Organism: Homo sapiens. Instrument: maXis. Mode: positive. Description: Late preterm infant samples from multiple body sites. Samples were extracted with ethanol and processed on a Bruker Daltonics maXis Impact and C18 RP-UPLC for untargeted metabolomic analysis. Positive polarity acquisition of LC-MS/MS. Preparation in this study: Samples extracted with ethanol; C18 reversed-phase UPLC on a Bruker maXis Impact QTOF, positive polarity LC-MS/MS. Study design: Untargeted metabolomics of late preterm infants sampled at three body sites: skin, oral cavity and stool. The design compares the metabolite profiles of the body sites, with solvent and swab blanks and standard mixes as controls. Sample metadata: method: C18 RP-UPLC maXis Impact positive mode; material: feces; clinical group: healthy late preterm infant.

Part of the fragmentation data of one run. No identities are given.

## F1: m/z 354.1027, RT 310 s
354.104 100
105.034 59
267.118 58
121.028 45
149.061 38
215.021 34
93.069 33
179.003 30
175.114 24
158.092 21
183.116 21
123.082 21
261.107 21

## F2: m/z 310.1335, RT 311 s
275.202 100
149.096 82
105.072 77
95.088 65
147.119 59
135.082 54
79.057 50
109.102 50
107.084 49
131.085 49
197.015 46
109.064 40
159.083 36
155.108 36

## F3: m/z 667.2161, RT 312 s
353.099 100
337.104 59
354.105 16
351.211 15
609.258 14
338.107 13
622.030 9
149.060 7
353.231 7
665.376 6
353.190 6
352.220 5
365.139 4
337.194 4

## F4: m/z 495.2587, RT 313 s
493.239 100
305.137 89
249.110 48
291.124 42
323.150 29
207.065 27
306.142 25
167.070 17
493.320 13
292.124 12
183.067 12
273.112 10
147.046 10
177.053 10

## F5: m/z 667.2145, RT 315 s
337.104 100
353.099 86
338.107 18
354.102 15
609.252 13
335.219 8
549.227 5
335.183 5
227.143 4
355.107 3

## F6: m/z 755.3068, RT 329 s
755.307 100
695.286 50
635.265 21
696.287 17
253.158 16
575.243 10
313.178 8
636.265 8
697.286 6
515.224 6
455.202 5
195.115 4
576.248 4
299.137 3

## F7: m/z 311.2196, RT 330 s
149.060 100
105.033 39
119.048 19
147.043 9
131.086 7
109.101 6
95.087 5
93.070 5
311.221 5
91.054 4
81.072 4
119.086 4
142.079 4
149.029 3

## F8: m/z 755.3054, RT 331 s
755.306 100
695.285 42
635.266 18
696.288 16
253.157 13
575.243 9
313.180 7
636.269 6
515.223 5
195.115 4
455.200 4
697.293 4
314.182 3
576.249 3

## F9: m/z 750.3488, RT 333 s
695.283 100
253.157 88
313.179 73
635.266 52
409.160 50
195.117 32
575.244 25
373.199 22
365.132 19
254.164 17
169.101 16
314.183 15
515.221 15
95.050 13

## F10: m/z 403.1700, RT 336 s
403.169 100
149.059 16
105.034 15
163.074 9
401.251 7
373.226 7
150.065 5
109.101 5
355.213 5
133.968 5
159.115 4
121.063 4
105.069 4
107.085 4

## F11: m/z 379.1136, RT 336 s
379.114 100
149.059 34
215.127 19
105.033 11
163.076 3
215.021 2
377.226 2
187.033 2

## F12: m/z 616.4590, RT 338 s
540.005 100
477.983 55
117.090 50
613.297 45
558.015 44
409.168 29
475.992 27
455.990 26
413.973 25
337.103 25
175.133 24
393.967 20
614.293 19
331.953 18

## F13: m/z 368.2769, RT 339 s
85.029 100
368.276 77
144.101 21
366.136 14
207.173 11
105.034 7
133.099 7
189.165 7
107.085 6
109.100 6
95.084 6
81.073 6
239.133 6
153.029 5

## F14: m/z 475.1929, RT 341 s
149.059 100
105.033 21
150.062 12
163.075 9
257.098 7
149.024 5
473.298 4
361.127 4
193.085 3
429.334 3

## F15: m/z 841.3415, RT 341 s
841.341 100
781.321 33
782.323 14
721.299 11
339.192 6
661.280 5
722.299 4
279.172 4
783.325 4
601.258 3
399.213 2
662.280 2
340.195 2
280.176 2

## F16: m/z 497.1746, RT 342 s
497.175 100
381.092 29
233.076 27
277.066 12
382.096 4
129.053 4
234.080 4
278.071 2
375.143 2
383.099 1
157.083 1

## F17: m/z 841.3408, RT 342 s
841.341 100
781.320 33
782.324 13
721.299 11
339.192 6
279.173 5
722.306 5
661.279 5
783.321 4
601.258 3
541.235 2
340.196 2
662.282 2
481.215 2

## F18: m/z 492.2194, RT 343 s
149.059 100
163.074 65
277.065 52
105.033 36
381.093 35
149.022 30
233.078 29
129.050 16
375.141 11
193.084 9
164.077 8
490.281 8
150.028 6
489.285 6

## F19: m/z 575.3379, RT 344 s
227.126 100
189.111 86
125.096 68
387.234 65
245.137 57
369.225 46
171.100 44
415.228 28
337.100 25
261.108 25
557.329 21
97.101 20
539.320 20
365.134 17

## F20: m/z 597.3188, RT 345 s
597.320 100
595.340 40
409.215 20
227.127 10
437.213 8
211.091 8
594.320 7
319.139 4
351.209 4
387.211 4
410.219 4
337.102 4
373.225 3
407.058 3

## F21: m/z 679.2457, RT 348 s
365.133 100
337.101 46
366.136 19
338.104 11
437.190 7
367.207 6
337.232 4

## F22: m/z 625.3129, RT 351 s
622.023 100
623.026 26
540.000 12
477.985 5
558.010 4
625.314 3

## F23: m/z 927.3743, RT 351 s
927.376 100
867.354 22
868.359 10
807.336 8
365.207 4
869.360 3
808.336 3
747.312 3
687.295 2
425.229 2
627.271 1
366.211 1
305.186 1
748.316 1

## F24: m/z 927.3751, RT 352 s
927.374 100
867.353 24
868.357 12
807.335 9
747.311 4
365.209 4
808.337 4
869.361 3
425.229 3
305.186 3
687.292 2
366.211 1
809.341 1
247.147 1

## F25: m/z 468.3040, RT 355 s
184.072 100
104.107 22
468.303 16
285.241 6
124.999 6
185.074 6
86.097 4

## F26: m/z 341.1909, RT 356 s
105.033 100
163.074 73
341.187 15
106.037 7
168.055 6
214.078 6
285.125 5
161.055 5
164.079 5
154.929 4
190.952 4
147.115 4
119.086 4
133.066 4

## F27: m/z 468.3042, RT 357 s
184.071 100
104.107 22
468.305 14
124.999 7
285.240 7
450.295 4
86.097 4
105.033 4
163.071 4
185.073 3

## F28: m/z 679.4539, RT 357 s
679.454 100
365.132 40
337.101 17
367.208 10
366.135 9
363.117 5
338.103 5
335.219 2
365.225 2
677.434 1
337.236 1
368.216 1
381.126 1

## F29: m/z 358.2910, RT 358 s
121.027 100
105.033 94
163.074 82
179.069 79
85.029 29
149.058 23
358.291 16
180.071 11
133.064 10
106.036 10
122.031 9
164.081 9
107.085 7
299.217 7

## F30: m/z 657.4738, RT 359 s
338.105 100
339.107 96
619.217 76
337.101 71
340.110 60
469.043 37
620.222 15
117.091 13
227.127 11
149.056 10
451.034 10
175.130 10
165.089 10
345.164 8

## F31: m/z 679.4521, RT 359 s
365.133 100
679.454 67
337.101 56
366.135 20
338.105 13
367.207 11
365.226 10
149.059 10
283.023 7
365.190 7
367.140 6
363.116 5
635.197 4
677.438 4

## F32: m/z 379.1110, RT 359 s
149.058 100
150.062 60
151.064 19
105.032 19
106.035 10
107.040 6
105.069 3
379.115 3

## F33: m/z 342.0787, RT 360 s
105.033 100
149.058 66
283.023 22
150.982 21
238.997 20
212.982 17
195.008 12
168.993 11
106.036 9
163.074 9
150.062 8
230.992 7
95.048 6
194.971 5

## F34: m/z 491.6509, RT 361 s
334.093 100
149.058 60
105.033 39
475.101 29
335.096 12
371.076 12
215.020 11
389.086 10
285.062 9
476.105 8
197.010 7
150.062 7
267.051 6
179.000 3

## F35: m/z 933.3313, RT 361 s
619.218 100
620.221 36
637.229 11
621.220 11
469.042 8
638.232 4

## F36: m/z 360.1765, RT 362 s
149.058 100
105.033 30
150.061 12
201.146 4
121.027 3

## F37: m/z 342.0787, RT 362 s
105.033 100
149.058 72
283.023 25
238.998 22
150.982 20
212.982 20
195.008 11
106.036 9
168.992 9
163.074 8
95.048 8
230.991 7
150.063 6
265.010 6

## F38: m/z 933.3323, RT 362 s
619.218 100
620.221 35
637.228 11
621.219 11
469.042 8
638.231 4

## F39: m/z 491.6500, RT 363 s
334.092 100
149.058 66
105.033 44
475.100 31
371.076 13
335.095 12
215.020 12
285.061 10
389.086 10
476.104 9
150.061 7
197.010 7
267.050 7
178.999 4

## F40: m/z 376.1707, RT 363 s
149.058 100
105.033 22
150.061 11

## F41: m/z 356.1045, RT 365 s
149.058 100
105.032 47
215.019 12
197.010 9
119.048 6
311.077 6
285.062 4
178.999 4
267.050 4
150.061 3

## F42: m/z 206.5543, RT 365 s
105.033 100
197.009 68
178.999 44
95.048 31
150.983 25
77.039 21
160.989 20
168.990 9
106.036 7
198.013 6

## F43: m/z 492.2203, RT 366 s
334.092 100
149.058 69
105.032 43
475.100 27
371.076 12
215.020 12
285.061 11
335.095 10
389.084 10
476.103 8
267.050 7
197.009 7
150.061 7
373.222 5

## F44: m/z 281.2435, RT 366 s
95.085 100
109.100 69
81.070 63
147.113 46
119.084 45
107.085 43
133.099 39
83.085 34
105.069 33
121.100 27
105.031 26
175.146 23
93.069 23
97.102 22

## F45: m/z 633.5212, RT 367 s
149.058 100
281.243 43
299.254 32
263.233 25
245.222 14
337.100 12
150.061 10
282.247 8
111.116 6
147.115 6
165.125 6
155.105 6
155.142 6
264.237 6

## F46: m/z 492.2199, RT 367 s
334.092 100
149.058 62
105.032 39
475.099 28
215.019 11
285.059 11
389.083 11
373.223 9
335.095 9
371.074 8
267.049 8
476.100 8
184.071 7
197.010 6

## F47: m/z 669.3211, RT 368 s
373.221 100
391.230 35
669.322 20
371.204 18
374.225 18
355.211 11
351.159 10
392.234 6
337.099 6
389.214 6
338.103 5
353.194 5
351.659 4
356.216 4

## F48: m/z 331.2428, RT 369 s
149.058 100
105.032 31
150.061 11
215.020 6
197.010 4

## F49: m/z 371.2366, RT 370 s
371.234 100
149.057 62
97.101 48
125.094 38
105.032 37
263.077 36
245.068 25
227.055 25
171.099 17
189.110 16
107.085 16
215.022 11
127.111 11
83.084 10

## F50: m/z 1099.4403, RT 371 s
1099.440 100
1039.421 13
1040.424 9
979.403 4
1041.433 2
980.394 2
919.385 1
859.361 1
537.279 1
981.405 1
477.262 1
920.387 1
418.243 1
597.296 1

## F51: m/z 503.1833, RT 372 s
149.058 100
105.032 13
150.061 11
193.083 4
282.079 3

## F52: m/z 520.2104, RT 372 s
149.057 100
105.032 12
150.061 9
193.083 8
337.122 5

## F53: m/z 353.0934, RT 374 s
233.075 100
234.078 16
337.199 15
149.057 15
296.257 15
351.202 14
105.033 11
319.221 11
128.141 9
221.150 9
133.098 7
247.080 6
261.096 6
91.054 6

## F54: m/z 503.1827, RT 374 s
149.058 100
105.032 19
150.061 12
282.080 8
501.317 5
193.080 4
285.060 3

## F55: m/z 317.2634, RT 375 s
149.057 100
105.032 42
150.061 11

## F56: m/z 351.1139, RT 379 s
351.114 100
329.196 29
311.183 24
105.030 13
293.170 12
149.058 10
233.065 8
247.076 7
312.186 7
215.053 6
349.186 5

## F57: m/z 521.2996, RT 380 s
521.299 100
184.070 40
163.072 10
305.094 8
104.104 8
409.116 6
157.082 6
261.103 5
105.032 5
519.315 5
149.057 4
403.163 3
329.193 3
185.073 2

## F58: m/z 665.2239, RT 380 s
351.114 100
337.098 50
352.117 20
338.102 10
353.122 3

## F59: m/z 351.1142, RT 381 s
351.114 100
329.192 11
311.184 6
197.010 4
133.099 4
119.049 4
330.195 4
147.079 4
349.179 3
149.053 3
117.069 3
105.032 2
163.112 2
293.171 2

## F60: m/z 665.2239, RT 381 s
351.114 100
337.098 63
352.117 20
338.102 12

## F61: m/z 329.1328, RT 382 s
149.057 100
163.072 89
119.047 57
105.032 32
164.075 7
150.062 6
120.049 4
91.053 3

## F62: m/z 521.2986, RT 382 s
521.298 100
184.069 6
149.056 5
163.073 5
305.089 3
519.281 3
409.124 3
157.082 3
519.324 3
105.032 3
261.106 2
150.060 2
405.088 2
104.108 2

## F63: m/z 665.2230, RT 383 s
351.114 100
337.098 80
352.117 20
338.101 15
353.121 3

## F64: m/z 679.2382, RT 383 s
351.114 100
365.128 37
352.117 21
337.099 16
366.132 9
338.100 5
353.117 4

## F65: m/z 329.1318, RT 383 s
149.057 100
163.072 64
119.047 49
105.032 29
150.060 5
91.053 5
164.075 4
120.052 4
109.062 3

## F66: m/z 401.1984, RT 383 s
401.200 100
149.055 54
345.137 41
105.031 38
215.016 14
271.068 11
163.069 11
399.295 11
289.078 10
311.184 9
197.004 9
154.929 7
221.077 7
95.083 7

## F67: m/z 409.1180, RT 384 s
409.118 100
147.113 11
407.231 8
327.158 7
405.153 7
105.035 6
369.164 6
109.099 6
149.044 6
184.070 5
145.096 5
119.085 5

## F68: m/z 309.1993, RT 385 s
193.119 100
123.042 15
194.123 12
179.103 6

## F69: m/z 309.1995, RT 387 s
165.088 100
193.118 44
149.057 16
105.031 12
179.102 7
166.091 7
123.042 5
135.078 5
194.122 4
245.184 4
263.196 3
151.109 3
107.084 3

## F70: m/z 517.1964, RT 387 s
149.057 100
105.032 12
150.060 10
193.082 6
113.058 3

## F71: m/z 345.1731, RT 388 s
345.173 100
163.072 71
105.032 65
289.113 61
233.051 16
215.040 12
164.077 10
290.117 6
95.083 4
106.037 3
95.047 3

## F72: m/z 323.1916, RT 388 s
136.997 100
155.007 14
109.003 14
211.068 4

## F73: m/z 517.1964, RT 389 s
149.057 100
105.032 12
150.060 10
193.082 6
113.058 3

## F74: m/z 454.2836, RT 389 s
313.267 100
152.068 46
314.271 22
282.274 19
451.218 18
153.070 7
452.224 7
122.058 4
283.277 4
155.010 4
405.152 3
239.232 3
173.018 3
95.084 3

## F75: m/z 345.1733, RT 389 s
105.032 100
163.072 81
345.171 54
289.110 26
106.034 10
233.051 8
164.074 7
149.057 7
215.039 5
290.119 5
95.085 4

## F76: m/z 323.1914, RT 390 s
136.997 100
109.003 13
155.007 12
211.069 5

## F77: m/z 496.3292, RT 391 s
184.069 100
104.105 24
496.329 16
124.997 6
185.072 6
86.095 5
313.267 5
478.319 4

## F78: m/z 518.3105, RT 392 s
459.239 100
104.104 39
149.057 32
460.242 21
313.267 20
146.979 16
518.308 15
184.070 14
86.096 11
478.312 8
223.044 6
515.303 5
279.071 5
124.996 5

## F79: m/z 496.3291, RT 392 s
184.069 100
104.105 24
496.329 15
124.997 7
185.073 7
86.095 5
313.268 5
478.320 4

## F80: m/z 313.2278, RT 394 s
149.057 100
105.032 36
313.228 18
150.060 5

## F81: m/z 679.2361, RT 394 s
337.097 100
365.127 65
338.100 18
366.130 15

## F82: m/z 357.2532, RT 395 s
357.253 100
163.072 94
105.032 93
265.246 9
135.113 7
339.281 6
164.075 5
149.056 4
106.035 3
247.237 3
121.098 3
107.083 3
97.100 3
109.099 3

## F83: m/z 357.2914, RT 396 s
163.071 100
105.031 99
265.246 34
135.114 33
121.098 30
339.281 28
95.084 25
357.289 23
83.085 20
149.129 19
97.099 18
247.236 18
109.099 16
81.069 15

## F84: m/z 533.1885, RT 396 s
503.126 100
105.031 96
362.119 76
163.072 75
504.129 31
215.018 14
521.136 13
399.103 10
363.122 9
164.076 9
106.035 8
197.008 8
505.131 7
359.071 5

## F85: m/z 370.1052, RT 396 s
105.031 100
163.072 32
253.010 16
209.021 11
150.981 7
106.034 6
212.979 5
164.074 5
168.990 4
95.047 4
357.032 3
148.986 3

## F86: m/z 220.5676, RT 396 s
105.032 100
215.017 79
197.008 62
150.981 40
178.997 26
168.990 22
95.048 19
160.987 16
77.038 11
216.023 9
198.012 6
106.036 6
219.010 5
151.986 5

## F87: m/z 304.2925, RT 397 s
212.232 100
91.053 93
304.293 75
213.236 12
92.055 8

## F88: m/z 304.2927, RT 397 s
91.053 100
212.233 89
304.293 69
213.236 13
92.056 5

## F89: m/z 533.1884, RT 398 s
503.126 100
105.031 89
362.119 86
163.072 86
504.130 28
521.139 14
215.017 12
363.121 10
164.075 9
197.008 8
348.106 8
475.095 8
399.104 7
505.130 7

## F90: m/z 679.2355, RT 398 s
337.097 100
365.127 57
338.100 20
366.131 13
676.389 4

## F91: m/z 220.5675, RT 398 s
215.018 100
105.031 83
197.007 74
150.980 49
178.997 31
95.047 27
168.991 22
106.034 13
160.987 13
216.023 12
77.038 8
198.008 8
151.983 6
170.993 6
